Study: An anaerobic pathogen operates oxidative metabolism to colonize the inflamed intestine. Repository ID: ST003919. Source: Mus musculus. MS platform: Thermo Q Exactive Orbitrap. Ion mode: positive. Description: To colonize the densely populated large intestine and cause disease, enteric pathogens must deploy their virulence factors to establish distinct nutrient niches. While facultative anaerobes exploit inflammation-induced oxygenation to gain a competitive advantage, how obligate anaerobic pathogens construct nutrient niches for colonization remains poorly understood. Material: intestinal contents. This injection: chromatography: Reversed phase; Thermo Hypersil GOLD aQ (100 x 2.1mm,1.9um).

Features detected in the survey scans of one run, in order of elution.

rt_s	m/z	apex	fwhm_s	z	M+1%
64	193.6110	8.8e5	2	-	-
64	201.0982	8.5e5	4	-	-
65	269.1131	8.3e6	3	1	13
65	369.1502	7.0e6	2	1	13
65	184.0639	5.5e6	3	-	-
65	171.0764	5.4e6	3	-	-
65	162.0761	5.4e6	3	-	-
65	173.0421	5.0e6	3	-	-
65	191.1026	4.4e6	4	1	11
65	202.0710	4.0e6	3	1	12
65	244.0791	3.7e6	3	-	-
65	148.0968	3.5e6	3	-	-
65	70.0651	2.4e6	3	-	-
65	359.1559	2.4e6	3	-	-
65	335.1559	2.3e6	3	-	-
65	192.0866	2.2e6	4	-	-
65	235.0924	2.0e6	3	-	-
65	172.0717	2.0e6	3	-	-
65	249.1080	2.0e6	4	-	-
65	310.1759	1.7e6	2	-	-
65	303.2026	1.7e6	2	-	-
65	144.0656	1.4e6	3	-	-
65	303.1185	1.4e6	6	-	-
65	522.2029	1.3e6	5	-	-
65	330.1401	1.2e6	6	-	-
65	375.2236	1.1e6	4	-	-
65	431.2610	9.8e5	3	-	-
65	319.1247	9.6e5	4	-	-
65	210.0974	9.4e5	4	-	-
65	196.0717	9.0e5	3	-	-
65	256.0919	8.4e5	4	-	-
65	228.1077	8.1e5	3	-	-
65	218.1248	8.0e5	2	-	-
65	320.1451	4.6e6	5	1	13
65	205.1183	3.9e6	4	1	21
65	198.0874	3.2e6	3	-	-
65	174.1125	2.1e6	4	-	-
65	260.0530	1.7e6	4	-	-
65	145.1084	1.5e6	2	-	-
65	220.0815	1.3e6	4	-	-
65	208.6527	1.3e6	4	-	-
65	216.1343	8.3e5	6	-	-
65	258.0971	8.1e5	2	-	-
65	129.1022	7.5e5	6	-	-
65	97.0286	7.5e5	6	-	-
65	160.0969	5.9e6	2	-	-
65	186.0761	3.1e6	4	-	-
65	245.1132	1.6e6	5	-	-
65	179.1103	9.3e5	2	-	-
65	126.0662	9.2e5	2	-	-
65	222.0972	8.4e6	3	1	9
65	357.1515	3.6e6	2	1	16
65	143.0816	3.2e6	3	-	-
65	191.0485	2.0e6	3	-	-
65	260.1240	1.5e6	6	-	-
65	200.1030	1.3e6	2	-	-
65	329.1566	1.3e6	3	-	-
65	337.1603	1.2e6	3	-	-
65	382.1818	1.1e6	2	-	-
65	238.1550	1.1e6	3	-	-
65	239.1389	1.0e6	3	-	-
65	288.1076	8.5e5	3	-	-
65	272.1352	8.5e5	3	-	-
65	287.1236	7.8e5	4	-	-
65	516.1925	7.6e5	2	-	-
65	214.1186	7.6e5	3	-	-
66	140.0706	6.5e6	2	1	9
66	263.0873	6.3e6	4	-	-
66	238.0379	4.9e6	5	1	10
66	72.0808	2.7e6	2	-	-
66	201.0870	2.2e6	4	-	-
66	190.1438	2.0e6	3	-	-
66	173.0922	1.2e6	4	-	-
66	306.1593	1.1e6	2	-	-
66	203.1139	1.1e6	2	-	-
66	200.1394	9.2e5	3	-	-
66	168.0867	9.0e5	4	-	-
66	219.0976	5.1e6	4	1	11
66	140.0819	2.3e6	2	-	-
66	258.1448	8.9e5	3	-	-
66	294.1811	8.7e5	3	-	-
66	465.1828	8.0e5	2	-	-
66	314.1093	5.4e6	3	1	15
66	175.1078	3.5e6	4	-	-
66	487.1782	2.8e6	2	1	25
66	114.0913	2.5e6	3	-	-
66	320.1087	1.6e6	5	-	-
66	205.0900	1.4e6	3	-	-
66	211.0714	1.0e6	3	-	-
66	223.0812	7.6e5	5	-	-
66	255.1451	1.8e6	3	-	-
66	222.0543	1.4e6	3	-	-
66	170.0812	1.3e6	3	-	-
66	301.1429	1.3e6	2	-	-
66	231.1452	1.3e6	2	-	-
66	242.1022	1.1e6	3	-	-
67	339.1761	6.7e6	2	1	14
67	205.0820	4.0e6	6	1	10
67	242.1134	3.8e6	6	-	-
67	216.0979	3.3e6	4	-	-
67	217.1183	1.4e6	4	-	-
67	83.0496	1.3e6	2	-	-
67	305.1454	1.0e6	7	-	-
67	356.1814	9.7e5	3	-	-
67	445.1675	9.5e5	2	-	-
67	361.2191	7.7e5	2	-	-
67	176.1282	2.9e6	3	-	-
67	342.1394	2.2e6	4	-	-
67	119.0833	1.4e6	2	-	-
67	206.1652	1.2e6	2	-	-
67	173.1160	1.0e6	2	-	-
67	278.1233	9.2e5	6	-	-
67	298.1032	7.5e5	3	-	-
67	383.2287	3.3e6	2	1	23
67	170.0924	2.1e6	3	-	-
67	187.6236	1.5e6	3	-	-
67	338.1820	1.3e6	2	-	-
67	242.0957	1.2e6	3	-	-
67	374.2397	1.2e6	3	-	-
67	263.1237	1.2e6	8	-	-
67	361.2079	1.0e6	3	-	-
67	269.1355	9.6e5	2	-	-
67	232.1292	9.3e5	3	-	-
67	204.1016	8.0e5	3	-	-
67	286.1396	3.4e6	3	1	15
67	212.1030	3.3e6	5	1	13
67	241.1294	1.8e6	3	-	-
67	404.2503	1.0e6	3	-	-
67	378.1141	9.8e5	4	-	-
67	321.1116	8.6e5	3	-	-
68	294.1181	2.5e6	3	1	13
68	192.1181	2.0e6	3	-	-
68	136.0619	1.9e6	3	-	-
68	204.0326	1.7e6	3	-	-
68	273.1556	9.2e5	3	-	-
68	128.0706	8.4e6	3	1	5
68	184.0717	7.7e6	3	1	9
68	187.1078	3.6e6	2	-	-
68	277.1030	3.1e6	6	-	-
68	259.1037	2.6e6	4	1	12
68	184.0605	2.3e6	4	-	-
68	285.1080	2.0e6	3	-	-
68	305.1342	1.9e6	8	-	-
68	344.1552	1.3e6	4	-	-
68	360.1035	1.3e6	4	-	-
68	172.1080	1.1e6	3	-	-
68	432.1715	8.7e5	4	-	-
68	231.1703	8.4e5	2	-	-
68	349.1352	7.8e5	7	-	-
68	296.0988	2.0e6	3	-	-
68	158.0925	1.9e6	2	-	-
68	222.0873	1.5e6	3	-	-
68	95.0606	1.3e6	2	-	-
68	158.0813	1.2e6	8	-	-
68	125.0709	1.1e6	4	-	-
68	312.0824	9.9e5	3	-	-
68	323.1812	9.7e5	2	-	-
68	269.1607	9.3e5	3	-	-
68	220.1180	8.2e5	2	-	-
68	174.0762	8.3e6	4	1	7
68	123.0552	5.0e6	2	1	11
68	332.1562	4.6e6	2	1	15
68	245.0768	4.4e6	3	1	11
68	206.1023	3.5e6	7	-	-
68	246.1812	2.0e6	3	-	-
68	228.0978	1.8e6	3	-	-
68	252.1706	1.7e6	2	-	-
68	520.1874	1.0e6	3	-	-
68	194.6314	8.6e5	5	-	-
69	260.1968	7.3e6	4	1	11
69	307.1498	5.9e6	3	1	11
69	217.1296	5.2e6	2	1	8
69	231.0976	1.0e6	7	-	-
69	333.1402	8.9e5	4	1	38
69	130.6021	5.0e6	4	-	-
69	264.0713	2.5e6	4	1	12
69	173.1285	1.5e6	2	-	-
69	306.1294	1.3e6	6	-	-
69	217.1547	9.3e5	3	-	-
69	181.1259	8.5e5	2	-	-
69	172.0968	7.9e5	5	-	-
69	277.1393	5.3e6	3	1	14
69	246.1448	2.4e6	2	1	12
69	174.0874	2.3e6	3	-	-
69	284.0988	2.1e6	2	-	-
69	102.0914	2.0e6	3	-	-
69	86.0968	1.6e6	4	-	-
69	331.1246	1.2e6	3	-	-
69	228.1455	1.0e6	2	-	-
69	282.0641	9.4e5	3	-	-
69	348.1400	7.9e5	7	-	-
70	260.1604	4.8e6	2	1	15
70	140.0536	4.6e6	2	1	8
70	144.6052	4.0e6	2	-	-
70	175.1190	3.5e6	2	-	-
70	255.1338	2.7e6	2	1	15
70	233.1132	2.1e6	6	1	13
70	331.1610	2.1e6	4	1	14
70	275.1236	1.3e6	4	-	-
70	175.0714	1.2e6	3	-	-
70	360.1763	1.2e6	2	-	-
70	121.0396	1.0e6	2	-	-
70	105.0679	9.6e5	2	-	-
70	166.1207	8.7e5	3	-	-
70	145.1069	7.5e5	2	-	-
70	186.0874	7.8e6	4	1	8
70	288.2028	5.4e6	2	1	12
70	304.1501	5.1e6	2	1	13
70	264.1077	3.6e6	3	-	-
70	386.1654	3.2e6	4	1	16
70	261.1444	1.5e6	3	-	-
70	359.1922	1.3e6	2	-	-
70	160.1367	1.1e6	2	-	-
70	180.0999	1.1e6	2	-	-
70	318.1295	1.0e6	3	-	-
70	404.2138	7.7e5	2	-	-
70	250.1285	7.5e5	5	-	-
70	219.1339	5.1e6	2	1	10
70	274.1032	4.3e6	2	1	12
70	385.1239	2.5e6	2	1	25
70	230.1136	2.1e6	3	-	-
70	238.0921	1.9e6	2	-	-
70	334.1242	1.4e6	3	-	-
70	224.1393	1.3e6	3	-	-
70	160.1293	1.3e6	2	-	-
70	273.1192	1.2e6	3	-	-
70	262.1397	1.2e6	2	-	-
70	345.1766	1.2e6	2	-	-
70	195.1234	1.1e6	2	-	-
70	229.1183	8.5e5	9	-	-
70	173.0921	3.5e6	2	1	8
70	290.1345	2.4e6	3	-	-
70	338.0744	1.7e6	2	-	-
70	302.1345	1.6e6	3	1	12
70	203.1391	1.5e6	4	-	-
70	274.1871	1.4e6	2	-	-
70	186.1125	1.3e6	3	-	-
70	302.0981	1.1e6	6	-	-
70	203.1139	8.3e5	2	-	-
70	317.1090	7.9e5	6	-	-
71	130.0975	4.1e6	2	-	-
71	301.1505	3.5e6	3	1	14
71	156.0655	3.5e6	3	-	-
71	145.1336	2.7e6	2	-	-
71	303.1549	2.6e6	3	1	14
71	155.0815	2.3e6	2	-	-
71	356.1549	2.1e6	8	-	-
71	125.1302	1.7e6	2	-	-
71	190.1186	1.5e6	3	-	-
71	144.1019	7.5e5	3	-	-
71	254.0771	1.3e6	3	-	-
71	247.1288	4.0e6	3	1	11
71	204.1231	2.8e6	4	1	14
71	280.1390	1.2e6	3	-	-
71	231.1340	1.0e6	3	-	-
72	190.1074	4.9e6	6	-	-
72	189.0870	9.6e5	3	-	-
72	218.1023	9.2e5	3	-	-
72	215.1391	1.2e6	3	-	-
72	188.0918	4.1e6	6	1	10
72	256.0926	2.5e6	2	1	10
73	113.0344	3.5e6	2	-	-
73	254.1247	1.4e6	5	1	12
73	273.0841	9.0e5	3	-	-
74	274.0919	9.9e5	6	-	-
74	226.0921	8.4e5	6	-	-
75	259.1288	3.7e6	3	1	14
75	176.0554	1.1e6	4	-	-
76	208.0638	8.1e5	4	-	-
76	150.0550	1.2e6	7	-	-
77	132.1132	6.3e6	2	-	-
77	230.1580	1.7e6	6	-	-
77	210.0608	8.7e5	3	-	-
77	160.0605	6.0e6	3	1	6
77	153.0407	1.2e6	3	1	7
77	168.0656	3.8e6	11	1	8
78	146.1176	2.4e6	3	1	8
78	289.1392	8.2e5	4	1	16
78	150.0552	1.6e6	4	1	10
78	113.9636	8.1e5	15	-	-
78	303.1185	2.7e6	4	1	13
78	98.5122	1.1e6	13	-	-
79	133.0318	1.9e6	3	1	6
80	393.2857	1.0e6	3	1	18
80	141.9587	8.2e5	13	-	-
80	228.1455	7.4e5	4	1	10
81	72.0808	4.2e6	5	-	-
81	189.0870	8.8e5	4	1	11
82	258.1084	1.8e6	6	1	11
82	361.1716	6.7e6	3	1	15
82	303.1550	3.6e6	3	1	14
82	282.1196	9.9e5	2	1	13
82	274.1033	2.0e6	3	1	11
82	284.0989	1.5e6	2	1	13
82	261.1445	8.3e5	3	1	11
83	155.0816	4.2e6	2	1	9
83	105.0679	3.5e6	2	-	-
83	365.1389	2.1e6	2	1	15
83	128.0706	1.4e6	4	-	-
83	145.1336	5.1e6	1	-	-
83	166.0724	4.7e6	1	-	-
83	190.1187	2.8e6	2	-	-
83	264.1342	2.2e6	2	-	-
83	259.1037	9.8e5	2	-	-
83	173.1286	2.1e6	2	2	16
83	385.1239	2.1e6	2	1	17
84	175.1190	5.6e6	2	-	-
84	102.0914	1.1e6	2	-	-
84	356.1550	8.9e5	4	-	-
84	239.6201	8.3e5	2	-	-
84	288.6585	4.9e6	2	2	23
84	180.1000	2.5e6	2	2	14
84	86.0969	2.4e6	2	-	-
84	294.6894	2.3e6	2	2	39
84	243.1452	1.7e6	2	-	-
84	171.1492	1.2e6	2	-	-
84	202.5968	1.0e6	2	-	-
84	292.1501	8.5e5	3	-	-
84	112.0504	8.5e5	3	-	-
84	176.0918	8.2e5	3	-	-
84	223.6342	7.4e5	3	-	-
84	195.1235	6.4e6	2	2	17
84	247.1288	6.1e6	2	1	14
84	190.1074	5.9e6	2	1	10
84	273.0842	3.5e6	2	-	-
84	204.1231	3.0e6	2	-	-
84	188.1156	2.5e6	2	-	-
84	254.0771	2.4e6	2	-	-
84	201.6267	2.4e6	2	-	-
84	285.1556	2.2e6	2	-	-
84	146.0925	2.2e6	2	-	-
84	138.0429	2.1e6	2	-	-
84	338.0745	2.0e6	2	-	-
84	290.1346	1.9e6	2	1	20
84	203.1391	1.9e6	2	-	-
84	187.1317	1.7e6	2	-	-
84	168.0656	1.5e6	2	-	-
84	196.7955	1.4e6	3	-	-
84	305.1343	1.4e6	2	-	-
84	216.6264	1.1e6	2	-	-
84	215.0929	1.1e6	2	-	-
84	348.1400	1.1e6	2	-	-
84	297.1444	9.9e5	2	-	-
84	218.1499	9.8e5	2	-	-
84	272.1240	9.7e5	2	-	-
84	360.1399	9.6e5	2	-	-
84	202.6106	9.2e5	2	-	-
84	402.2458	9.2e5	2	-	-
84	355.6767	8.8e5	2	-	-
84	199.1078	8.7e5	3	-	-
84	172.1192	8.5e5	3	-	-
84	375.1509	8.3e5	2	-	-
84	212.1030	8.3e5	3	-	-
84	219.1225	8.2e5	2	-	-
84	316.1504	8.2e5	2	-	-
84	294.1182	8.1e5	2	-	-
84	198.0761	8.1e5	2	-	-
84	273.1737	7.9e5	2	-	-
84	267.1501	7.5e5	2	-	-
84	347.1560	7.4e5	3	-	-
84	151.0617	7.5e6	2	-	-
84	173.1398	6.8e6	2	1	8
84	140.0343	6.7e6	2	-	-
84	159.1129	6.3e6	2	2	16
84	188.0918	6.3e6	2	-	-
84	160.0605	6.1e6	2	-	-
84	174.1182	6.1e6	2	2	19
84	152.0542	6.0e6	2	-	-
84	194.6315	5.9e6	2	2	17
84	104.0529	5.4e6	2	-	-
84	362.0857	5.2e6	2	1	12
84	491.2468	5.0e6	2	1	24
84	347.2287	4.7e6	2	1	16
84	317.2182	4.5e6	2	1	14
84	286.0967	4.1e6	2	-	-
84	215.1391	4.0e6	3	1	11
84	168.1132	4.0e6	2	-	-
84	302.1345	4.0e6	2	1	13
84	331.1246	3.9e6	2	1	14
84	254.0883	3.8e6	2	-	-
84	374.2396	3.8e6	2	1	14
84	331.1610	3.7e6	2	1	12
84	175.1078	3.4e6	2	-	-
84	143.1180	3.2e6	2	-	-
84	345.1767	3.0e6	2	-	-
84	304.1502	2.9e6	2	-	-
84	187.1078	2.9e6	2	-	-
84	187.6236	2.9e6	2	2	26
84	345.1403	2.8e6	2	-	-
84	388.2552	2.7e6	2	1	22
84	296.0989	2.5e6	2	-	-
84	389.2392	2.5e6	2	-	-
84	315.1661	2.5e6	2	-	-
84	273.1192	2.4e6	2	-	-
84	200.1030	2.4e6	5	-	-
84	359.1922	2.2e6	2	1	17
84	256.0927	2.2e6	2	-	-
84	144.1020	2.0e6	2	-	-
84	432.1725	2.0e6	2	-	-
84	112.0392	2.0e6	2	-	-
